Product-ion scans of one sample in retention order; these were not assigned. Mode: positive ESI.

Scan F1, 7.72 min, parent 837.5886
	837.5895,999
	523.3691,63
	833.6440,56
	833.5192,51
	833.5892,50
	819.5630,49
	489.3359,36
	411.1391,32
	427.3058,32
	533.3680,32
	669.4879,30
	836.0209,27
	131.0716,27
	337.1084,27
	820.5601,27
	472.3354,26
	133.0837,26
	401.2793,25
	261.1526,25
	89.0584,24
	338.1108,24
	834.6345,24
	507.2744,23
	775.4952,23
	551.3109,23
	835.6439,23
	471.3247,22
	835.4559,22
	455.1799,22
	834.5168,22
	437.2299,21
	809.0504,21
	332.0985,20
	357.2668,20
	445.3171,20
	479.2787,20

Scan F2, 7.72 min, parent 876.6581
	133.0814,999
	873.5767,890
	551.3185,843
	862.4537,781
	559.5168,749
	89.0596,687
	863.5794,671
	649.0593,609
	858.5422,609
	864.5907,609
	77.0704,593
	429.2553,593
	362.8169,547
	250.1640,531
	169.1980,500
	141.0684,484
	341.3027,484
	355.1234,468
	459.2617,468
	169.0310,453
	643.1877,453
	690.2642,453
	353.2338,437
	562.3416,437
	337.1192,421
	455.2744,421
	521.2601,421
	114.1349,406
	177.1284,406
	483.3773,406
	548.3294,406
	583.4284,406
	598.2991,406
	874.5716,406
	117.0915,390
	309.1406,390

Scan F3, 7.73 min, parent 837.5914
	837.5901,999
	819.5569,123
	820.5679,81
	834.6472,56
	489.3381,48
	833.6259,42
	833.5715,38
	833.4594,28
	411.1438,27
	533.3707,27
	551.3022,27
	835.5810,26
	523.3790,26
	833.5113,25
	834.5524,23
	183.0804,20
	212.1014,20
	471.3308,20
	835.4724,20
	836.0641,20
	133.0851,19
	349.2844,19
	497.3625,19
	522.3414,19
	279.0535,18
	267.3108,17
	345.1255,16
	398.3949,16
	547.3357,16
	265.1657,15
	807.9275,15
	191.0682,15
	237.9607,15
	412.3412,15
	509.4190,15
	819.4359,15

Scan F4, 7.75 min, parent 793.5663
	793.5634,999
	489.3437,52
	184.0725,40
	483.3810,38
	791.5311,38
	775.5049,35
	445.3195,34
	401.2937,29
	789.5946,27
	791.6343,25
	255.1312,24
	451.3130,23
	361.2627,22
	411.1393,22
	383.2712,22
	790.5046,21
	790.5610,21
	791.4335,20
	83.0853,19
	267.2139,19
	239.1651,18
	574.2999,18
	89.0588,18
	490.3417,18
	705.9156,18
	127.1562,17
	187.0341,17
	149.0666,17
	151.0596,17
	395.2861,17
	399.2572,16
	514.2505,16
	629.4827,16
	720.3084,16
	789.5062,16
	789.6428,16

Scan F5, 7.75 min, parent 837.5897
	837.5895,999
	833.6470,118
	819.5531,93
	820.5685,83
	834.6613,72
	835.4572,72
	489.3416,67
	357.2653,63
	522.6245,63
	833.5095,62
	411.1354,59
	551.2933,58
	155.1071,52
	834.5372,52
	835.5458,49
	303.9824,47
	397.1955,47
	835.6236,46
	320.2740,45
	371.2176,45
	835.5916,45
	274.2710,43
	601.3138,43
	205.9174,42
	491.5931,42
	631.3663,42
	743.3934,42
	445.3117,41
	633.1084,41
	674.5586,41
	95.0499,39
	463.3654,39
	508.2979,39
	331.1664,38
	574.6815,38
	74.9369,37

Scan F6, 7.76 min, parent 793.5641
	793.5660,999
	184.0745,128
	445.3176,55
	367.1123,52
	489.3300,48
	411.1351,45
	287.1523,43
	789.6129,41
	89.0599,39
	698.0767,38
	775.5334,38
	337.0977,38
	791.5477,38
	365.1452,36
	133.0856,33
	525.2799,31
	790.6036,31
	125.1036,31
	178.1223,31
	231.1448,29
	449.3286,28
	591.3389,28
	278.0211,27
	450.3438,27
	677.4707,27
	777.5410,27
	132.0692,26
	767.6771,26
	790.5674,26
	791.4396,26
	113.0509,25
	449.2401,24
	427.3067,24
	551.2962,24
	410.1064,23
	500.7263,23

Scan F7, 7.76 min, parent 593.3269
	593.3306,999
	537.2664,161
	101.0594,156
	87.0454,85
	236.1551,74
	591.4191,70
	481.2102,63
	407.1335,61
	310.2949,59
	437.2279,58
	591.3361,58
	137.0557,56
	249.1429,54
	179.1257,52
	586.7145,52
	258.1675,48
	395.3823,48
	131.0875,45
	337.0996,45
	411.3782,45
	494.2624,45
	125.1104,44
	165.0672,44
	327.2561,44
	219.2020,43
	491.9878,43
	347.2704,40
	143.0312,39
	221.1428,39
	363.1518,39
	397.1865,39
	494.2884,39
	117.0885,37
	341.2726,37
	367.1394,37
	483.2239,37

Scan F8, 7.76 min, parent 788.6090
	184.0755,999
	786.5334,740
	775.5391,642
	89.0599,535
	785.5774,508
	337.1114,464
	133.0868,455
	785.5256,428
	747.4896,392
	449.3156,375
	785.9949,375
	781.0116,366
	366.6784,321
	784.4448,321
	771.5894,303
	413.3270,294
	495.4135,294
	567.3284,285
	227.1295,277
	464.3455,277
	478.3411,277
	590.5143,277
	786.5992,277
	186.9117,268
	785.7715,268
	215.1746,259
	222.8945,259
	787.0236,259
	125.0027,250
	301.2889,250
	175.1081,241
	222.1501,241
	461.3951,241
	705.9996,241
	83.0824,232
	699.4000,232

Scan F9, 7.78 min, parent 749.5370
	749.5421,999
	445.3171,64
	731.5167,52
	747.4529,46
	323.0874,43
	746.5597,43
	401.2910,41
	443.3247,37
	146.9813,36
	747.4901,36
	203.1531,34
	95.0853,33
	378.8188,32
	660.9924,32
	745.4822,32
	601.3842,31
	598.3202,28
	215.1428,28
	313.2263,27
	339.2492,27
	367.1751,27
	497.3381,27
	287.1474,26
	447.2900,26
	698.4178,25
	320.2478,24
	211.1314,24
	243.1216,24
	594.4514,23
	223.1659,22
	234.2280,22
	559.3884,22
	720.7547,22
	747.3865,22
	89.0589,21
	331.1599,21

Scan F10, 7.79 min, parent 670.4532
	670.4579,999
	668.4825,153
	667.5040,150
	668.5154,134
	667.4216,118
	667.9811,118
	81.0328,107
	663.4141,98
	667.4597,86
	659.4637,74
	663.9174,69
	117.0904,64
	227.1278,64
	365.1304,58
	393.2004,53
	244.1663,51
	353.2614,49
	550.4062,49
	659.9792,48
	351.0883,45
	668.4044,45
	325.1968,43
	366.1251,41
	415.2480,41
	157.0995,39
	524.2983,39
	638.9501,38
	348.1258,37
	488.2783,35
	89.0603,34
	185.1049,34
	311.2911,34
	331.7330,34
	208.0927,33
	215.1433,33
	253.1453,33

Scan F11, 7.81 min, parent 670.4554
	670.4561,999
	667.5099,222
	667.9767,147
	81.0314,81
	667.4504,72
	186.1276,72
	325.1980,65
	668.4517,65
	668.5160,65
	365.1348,62
	117.0909,53
	215.1342,36
	621.4153,35
	157.1105,33
	659.4667,32
	667.3814,31
	395.2186,30
	244.1652,29
	366.1657,29
	389.2495,28
	659.9706,28
	339.0860,24
	171.1019,23
	81.0917,23
	276.1527,23
	117.0161,22
	91.0587,21
	665.9208,21
	215.1076,21
	366.1376,21
	657.2839,20
	505.1747,20
	663.4181,20

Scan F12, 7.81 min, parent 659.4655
	117.0886,999
	175.1321,782
	186.1243,598
	233.1761,374
	81.0321,359
	215.1457,258
	89.0598,202
	118.0943,202
	657.4587,185
	244.1639,162
	331.2070,160
	157.1195,128
	621.4302,123
	487.3167,113
	291.2116,111
	299.7357,108
	643.4362,106
	176.1345,101
	313.2009,101
	656.5571,101
	452.3381,98
	627.5228,98
	656.4224,96
	447.2963,91
	235.0945,89
	284.8955,89
	506.3363,89
	143.1097,86
	409.3279,86
	99.0819,84
	389.2448,84
	657.3795,84

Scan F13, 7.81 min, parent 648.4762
	337.1042,999
	175.1312,589
	117.0920,423
	233.1743,237
	338.1094,157
	204.1531,139
	641.4129,116
	291.2209,86
	645.4926,79
	108.0890,73
	233.1320,67
	645.4513,59
	176.1311,58
	336.9842,58
	215.1436,57
	646.4506,57
	157.1294,55
	427.1320,54
	645.3625,54
	173.1186,50
	266.2119,50
	125.0990,48
	320.2425,46
	146.1058,45
	463.2220,45
	564.2923,45
	307.1790,44
	567.9007,43
	89.0615,41
	99.0708,41
	125.0005,41
	195.1506,41
	459.2461,40
	522.2715,40
	581.4225,40
	187.1450,37

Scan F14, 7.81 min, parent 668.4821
	665.4349,999
	666.4413,824
	117.0909,308
	325.1946,278
	175.1336,253
	244.1666,233
	365.1411,210
	666.3992,195
	81.0328,173
	663.9221,158
	664.4568,155
	186.1200,150
	302.2015,148
	357.2632,145
	366.1352,145
	659.4608,128
	666.5018,128
	665.3435,118
	193.1222,113
	401.2940,113
	621.4114,110
	505.3533,108
	638.7583,108
	215.1426,105
	204.1606,103
	273.1713,103
	255.1584,100
	311.2957,100
	331.2215,85
	387.2375,85

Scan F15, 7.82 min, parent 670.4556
	670.4590,999
	667.5146,133
	668.4940,128
	117.0896,87
	186.1266,86
	365.1389,86
	667.9783,83
	273.1859,71
	215.1454,64
	244.1674,62
	325.1937,50
	175.1341,38
	667.3685,30
	302.2111,26
	447.2974,26
	621.4122,26
	366.1329,24
	115.0780,24
	663.4209,24
	663.9438,23
	668.4350,23
	660.4898,23
	659.4674,21
	236.1734,20
	149.0707,19
	659.4126,18
	337.1076,17
	340.2361,17
	389.2701,17
	312.1732,17
	339.7236,17
	668.9136,17

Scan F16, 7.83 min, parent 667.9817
	665.4356,999
	667.9794,604
	117.0902,434
	401.2878,327
	244.1681,295
	175.1307,288
	186.1209,246
	666.4380,239
	659.4740,219
	665.3162,202
	357.2640,166
	233.1746,161
	365.1349,156
	325.2043,146
	665.3724,144
	261.1087,127
	215.1449,119
	274.1742,117
	389.2567,117
	659.9681,117
	487.3340,112
	664.4294,107
	505.3411,102
	87.0435,88
	89.0638,88
	366.1419,88
	242.2226,85

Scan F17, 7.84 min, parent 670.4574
	670.4582,999
	667.5131,128
	668.4813,69
	175.1325,57
	244.1651,54
	659.4590,51
	186.1249,48
	273.1883,46
	667.3986,40
	667.9808,38
	233.1678,34
	117.0901,33
	115.0799,31
	331.2056,29
	621.4349,28
	563.3732,27
	663.9305,27
	302.2038,26
	506.3427,26
	176.1403,24
	99.0827,19
	659.0511,19
	234.1845,18
	353.2694,17
	341.1427,16
	659.8483,16
	667.4485,15
	325.1932,15
	663.4119,15

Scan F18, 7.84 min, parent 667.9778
	667.9702,999
	665.4343,933
	666.4394,549
	175.1358,440
	273.1872,437
	117.0934,414
	101.0950,368
	659.4736,312
	357.2627,292
	186.1266,253
	323.0797,253
	325.1937,246
	215.1403,217
	244.1609,210
	233.1790,200
	389.2456,197
	331.2003,181
	487.3245,181
	390.2709,174
	447.3241,155
	366.1478,151
	402.2958,151
	663.4285,151
	664.5420,151
	423.3456,148
	664.4688,145
	176.1401,141
	337.0947,138
	365.1356,138
	115.0775,135
	329.2000,131
	244.1256,128
	302.1800,128
	571.8743,128
	659.9746,128
	660.4741,125

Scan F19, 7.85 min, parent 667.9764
	665.4431,999
	667.9730,467
	117.0896,421
	666.4360,419
	401.2890,294
	273.1831,273
	365.1392,203
	215.1474,187
	447.2874,171
	357.2629,164
	186.1275,162
	244.1735,157
	175.1258,150
	157.1236,143
	279.0687,141
	115.0728,137
	621.4119,137
	366.1421,132
	173.1249,127
	563.3863,116
	101.0936,107
	664.4545,102
	390.2544,96
	311.2940,93
	331.7307,93
	389.2636,91
	339.2474,89
	463.2377,89

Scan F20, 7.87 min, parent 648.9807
	337.1046,999
	175.1319,387
	117.0905,375
	233.1771,349
	137.1042,182
	647.4364,161
	204.1555,138
	278.9904,135
	157.1233,125
	166.1281,87
	338.1106,87
	577.3084,79
	207.0051,76
	161.0015,74
	232.9878,74
	262.1921,72
	195.1399,68
	521.2555,65
	108.0855,63
	188.9958,57
	87.0456,56
	577.3885,54
	645.3872,54
	646.4767,54
	187.1399,52
	176.1336,49
	262.7053,49
	349.2573,49
	133.0886,48
	483.2913,47
	578.3132,47
	647.3492,47
	236.1333,44
	576.9225,44
	99.0801,43
	101.0971,42

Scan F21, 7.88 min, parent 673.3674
	670.4575,999
	670.9596,698
	673.3689,497
	671.4668,411
	407.2029,172
	670.3690,82
	617.3014,77
	669.9584,51
	670.8877,46
	670.3044,33
	618.3260,32

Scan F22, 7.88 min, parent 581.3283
	581.3278,999
	578.4083,137
	575.3608,116
	579.3486,80
	87.0426,76
	133.0955,70
	575.8730,68
	269.1893,66
	479.2650,62
	565.4302,60
	287.6912,56
	315.1924,52
	435.2157,52
	283.2705,51
	337.1154,51
	147.0816,48
	575.2460,48
	158.8461,46
	273.1418,46
	341.2960,46
	405.3419,46
	415.3190,46
	109.1021,45
	191.0145,45
	280.0915,45
	426.2167,45
	293.2285,43
	578.4709,43
	579.5876,43
	206.1635,42
	238.8597,42
	379.3396,42
	486.1694,42
	126.1321,40
	149.0630,40
	525.2607,40

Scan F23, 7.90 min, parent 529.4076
	529.4094,999
	217.0823,101
	177.0525,97
	133.0832,87
	491.3721,76
	475.3858,68
	527.3262,68
	527.3813,68
	81.0696,66
	235.1325,66
	453.2714,66
	342.6929,64
	527.4214,62
	261.1198,60
	234.0189,58
	353.7044,58
	99.1157,56
	215.1516,56
	269.0667,56
	299.2397,56
	269.2267,54
	151.1126,51
	157.0922,51
	191.1456,51
	461.2798,51
	95.0720,49
	511.3816,49
	257.0817,47
	325.1215,47
	430.2500,47
	461.9884,47
	467.3901,47
	485.8834,47
	527.5314,47
	85.0992,45
	183.1057,45

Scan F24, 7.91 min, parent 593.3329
	593.3321,999
	310.3090,197
	591.4157,197
	591.3140,115
	257.0282,103
	133.0868,97
	499.3065,94
	482.1706,92
	461.3035,86
	254.1414,84
	86.0994,82
	327.3357,76
	539.2817,76
	242.1416,73
	279.2354,69
	523.3254,67
	101.0759,65
	337.2902,65
	392.2169,65
	463.1173,65
	187.1349,63
	313.2682,63
	109.1043,61
	449.1501,61
	293.2084,59
	232.0773,57
	551.3689,57
	175.1299,55
	311.2957,55
	182.1278,52
	537.2622,52
	538.6194,52
	199.1271,50
	371.2557,50
	145.0784,48
	570.3088,48

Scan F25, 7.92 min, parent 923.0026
	923.0134,999
	789.9910,592
	677.9763,482
	565.9628,254
	247.9339,208
	321.9292,184
	453.9509,144
	319.9330,140
	678.9692,104
	790.9948,104
	229.9233,83
	433.9423,77
	545.9536,71
	657.9726,70
	566.9506,67
	563.9687,63
	341.9378,62
	675.9762,61
	250.9117,59
	454.9311,57
	245.9400,53
	246.9204,48
	808.0084,47
	299.9271,46
	431.9502,42
	413.9438,41
	543.9557,40
	259.9356,34
	908.6205,34
	342.9209,31
	175.9922,28
	320.9216,28

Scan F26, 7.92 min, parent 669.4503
	669.4461,999
	666.4427,494
	407.2042,367
	667.4972,237
	117.0902,209
	666.9637,177
	445.2828,120
	302.2178,108
	278.9894,106
	87.0424,101
	215.1487,91
	621.4243,86
	115.0736,77
	311.2864,77
	655.3800,77
	305.0714,76
	365.1370,76
	447.2986,70
	577.3123,70
	666.3818,67
	174.1281,64
	186.1026,64
	273.1681,64
	563.3595,62
	299.1400,58
	325.2047,58
	569.9125,58
	136.1190,57
	402.2144,57
	543.2327,57
	186.1257,55
	593.8714,55
	666.2005,55

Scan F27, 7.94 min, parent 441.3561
	441.3565,999
	427.3532,115
	439.3633,87
	423.3280,76
	423.3535,62
	169.0835,54
	425.3784,54
	123.1212,53
	231.2138,51
	439.4981,50
	297.2632,48
	425.3217,48
	93.0700,47
	110.1024,47
	118.9834,47
	299.2433,47
	203.1633,45
	142.9398,43
	144.0860,42
	147.1154,42
	279.2430,42
	433.7606,42
	175.1134,40
	271.1266,40
	296.0445,40
	87.0435,39
	137.1330,39
	171.1115,39
	413.3669,39
	215.1758,37
	257.1928,37
	262.2535,37
	356.9203,37
	125.0951,36
	149.1294,36
	163.1388,36

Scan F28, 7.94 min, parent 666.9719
	665.4358,999
	357.2631,234
	115.0738,205
	365.1402,169
	663.4026,157
	313.2339,131
	119.0863,91
	164.9354,91
	665.3203,91
	233.0261,89
	325.1952,89
	311.3178,85
	524.5146,85
	244.1605,83
	393.1968,72
	664.5723,72
	279.0597,70
	663.9403,70
	89.0611,68
	273.1853,68
	383.2074,68
	628.7665,68
	659.4713,68
	188.0355,66
	271.0929,66
	659.8948,64
	457.2778,62
	511.2657,62
	375.2564,60
	663.4496,60
	294.2815,58
	402.2996,58
	111.0431,56
	159.0270,56
	279.2262,56
	284.1101,56

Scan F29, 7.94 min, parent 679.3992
	365.1370,999
	679.4058,847
	337.1063,382
	677.4013,203
	366.1444,158
	117.0895,115
	677.4593,115
	338.1098,112
	175.1316,108
	357.2794,88
	676.5003,77
	214.1368,74
	278.0668,64
	203.0714,59
	85.1016,58
	208.1341,55
	143.1110,53
	138.0972,52
	231.2047,52
	463.1031,52
	255.1127,50
	359.2177,50
	549.2859,50
	616.5894,49
	122.1341,47
	201.0430,47
	670.4172,47
	373.2462,45
	659.4227,45
	620.4756,42
	670.9006,42
	336.2705,41
	560.8522,41
	624.3277,39
	305.0568,38
	243.0005,36

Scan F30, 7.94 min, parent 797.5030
	401.2823,999
	367.1116,868
	794.5150,790
	323.0851,771
	383.2735,562
	795.5477,555
	445.3213,549
	794.5532,529
	538.5157,522
	780.5396,509
	793.5059,509
	781.5580,464
	184.0732,450
	795.4836,450
	795.6011,450
	279.0618,405
	446.3047,372
	94.0195,320
	357.2570,320
	337.0912,307
	776.5222,294
	437.2363,281
	402.2507,261
	145.0994,255
	793.5723,255
	790.8596,248
	365.1380,235
	402.2953,229
	780.6017,229
	368.1153,215
	592.3442,215
	383.2311,209
	130.1005,202
	414.1309,202
	489.3409,202
	367.0202,196

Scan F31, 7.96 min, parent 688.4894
	497.2675,999
	528.4561,986
	479.2523,799
	685.4999,587
	331.7354,537
	172.0755,524
	686.4648,524
	117.0911,512
	253.0503,500
	349.1827,500
	357.2638,487
	293.1363,475
	233.1743,462
	313.2091,462
	327.1562,462
	320.2392,437
	216.9234,425
	132.0912,412
	403.1875,412
	371.2250,400
	633.3253,400
	209.1484,387
	322.6919,387
	685.7851,387
	244.1598,375
	245.1281,375
	672.4465,375
	685.9507,375
	686.4207,375
	305.2151,362
	426.3348,362

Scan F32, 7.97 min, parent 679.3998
	679.4034,999
	365.1383,971
	337.1096,434
	117.0916,330
	357.2784,199
	366.1379,195
	677.4062,170
	175.1280,150
	233.1736,131
	166.1235,84
	291.2151,81
	338.0987,80
	99.0790,75
	671.4346,75
	137.1039,63
	275.0695,59
	307.2104,56
	670.1094,56
	676.2682,55
	352.3029,53
	612.4169,50
	211.0212,49
	355.7428,49
	676.4501,49
	623.3376,47
	677.4976,47
	116.0911,46
	214.1411,46
	262.1857,46
	273.2310,46
	198.0964,44
	208.1479,44
	631.3974,44
	87.0445,41
	163.1506,41
	211.1057,41

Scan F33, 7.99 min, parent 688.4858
	117.0927,999
	215.1425,535
	175.1329,384
	688.4923,384
	497.2694,347
	685.4867,338
	505.3343,304
	244.1652,301
	479.2592,258
	313.2039,175
	480.2663,160
	193.1409,151
	227.1307,151
	186.1252,144
	81.0308,141
	547.3431,135
	83.0903,132
	118.0993,132
	255.1672,132
	77.0629,129
	233.1820,129
	113.1353,126
	115.0689,126
	555.4019,126
	101.1000,120
	273.1856,120
	302.2092,120
	390.2389,117
	682.9762,117

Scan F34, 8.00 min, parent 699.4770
	699.4799,999
	697.0016,140
	697.5070,82
	117.0901,60
	244.1628,58
	186.1269,55
	215.1481,53
	175.1346,35
	233.1748,30
	273.1853,29
	331.2262,26
	282.6945,23
	89.0582,20
	696.4839,19
	157.1188,19
	621.4109,19
	360.2565,18
	157.1044,17
	689.0239,17
	687.4786,17
	233.2181,16
	540.4615,16
	429.2850,16
	487.3151,14
	155.1084,14
	99.0790,13
	243.9334,13
	418.8012,12
	81.0299,12

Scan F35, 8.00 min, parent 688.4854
	117.0903,999
	215.1469,637
	186.1248,601
	273.1872,335
	81.0315,279
	244.1692,254
	175.1315,223
	291.2125,194
	233.1768,171
	497.2771,164
	302.2099,149
	685.4753,142
	447.3253,133
	157.1039,122
	99.0789,113
	233.0765,106
	313.1992,106
	473.8708,106
	505.3400,106
	597.3866,104
	204.1575,101
	531.3855,99
	118.0947,95
	234.1861,95
	193.1457,90
	686.4987,90
	177.1640,88
	479.2621,88
	423.2012,85
	679.4752,83
	193.0910,81

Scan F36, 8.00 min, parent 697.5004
	117.0905,999
	697.5008,735
	175.1319,576
	233.1746,451
	688.4850,418
	273.1855,360
	695.4948,360
	360.2584,307
	157.1218,302
	302.2119,293
	563.3937,259
	693.4540,255
	337.1037,245
	688.9960,240
	186.1185,235
	291.2183,230
	215.1405,226
	331.2275,226
	300.2105,216
	313.2056,211
	679.4751,211
	85.1014,202
	277.2151,197
	585.4031,197
	447.2971,192
	189.1096,187
	487.3279,178
	389.2786,173
	390.2715,168

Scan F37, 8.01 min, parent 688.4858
	117.0903,999
	175.1328,519
	244.1640,507
	215.1441,316
	233.1737,301
	157.1023,218
	273.1843,218
	688.4927,206
	81.0320,197
	186.1217,186
	99.0809,167
	563.3686,167
	447.2899,128
	216.1474,120
	389.2519,117
	118.0951,111
	302.2052,104
	679.4408,104
	505.3312,95
	563.4124,91
	101.0947,79
	685.4757,79
	302.7113,76
	487.3194,76
	292.2171,71
	327.9626,69
	445.2894,69
	621.4180,69
	313.1944,66
	686.4795,66

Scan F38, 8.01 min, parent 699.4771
	699.4813,999
	696.9916,117
	697.5020,82
	244.1661,44
	186.1224,44
	117.0894,34
	87.0443,28
	215.1464,28
	175.1337,26
	331.2304,24
	448.3012,21
	418.7926,20
	695.4196,20
	99.0769,20
	273.1887,19
	603.4402,19
	313.1986,18
	497.8247,18
	688.4775,17
	312.2960,17
	82.0373,17
	311.2063,17
	697.0981,16
	412.3272,16
	115.0766,15
	585.4093,15
	563.7830,14
	610.5302,14
	509.2640,14

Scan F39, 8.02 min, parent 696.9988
	697.0000,999
	215.1491,918
	186.1245,810
	688.4834,736
	175.1324,695
	273.1845,648
	117.0894,533
	233.1762,506
	688.9520,506
	447.2896,432
	686.5060,432
	302.2106,405
	302.7106,405
	564.3790,405
	679.4597,405
	157.1216,378
	505.3302,358
	187.1245,351
	360.2634,351
	371.2445,331
	389.2498,310
	309.2447,290
	331.2118,283
	313.2047,277
	687.0020,263
	638.6033,257
	601.4165,243
	621.4162,243
	689.9618,243

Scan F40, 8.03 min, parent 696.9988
	697.0018,999
	273.1868,485
	244.1684,472
	175.1328,412
	215.1439,348
	186.1261,316
	117.0911,291
	688.4888,249
	389.2506,226
	688.9850,216
	302.7090,199
	371.2452,194
	621.4127,186
	447.2897,184
	157.1192,171
	233.1767,171
	679.4561,166
	331.2255,159
	360.7754,149
	448.3041,144
	176.1365,142
	693.4813,139
	115.0730,129
	302.2123,129
	291.2188,127
	695.4729,124
	689.4932,112
	506.3433,102
	661.4532,97
	686.4951,97

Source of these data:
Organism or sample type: Homo sapiens
Instrument: maXis
Material: feces
Data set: Danone fermentation study
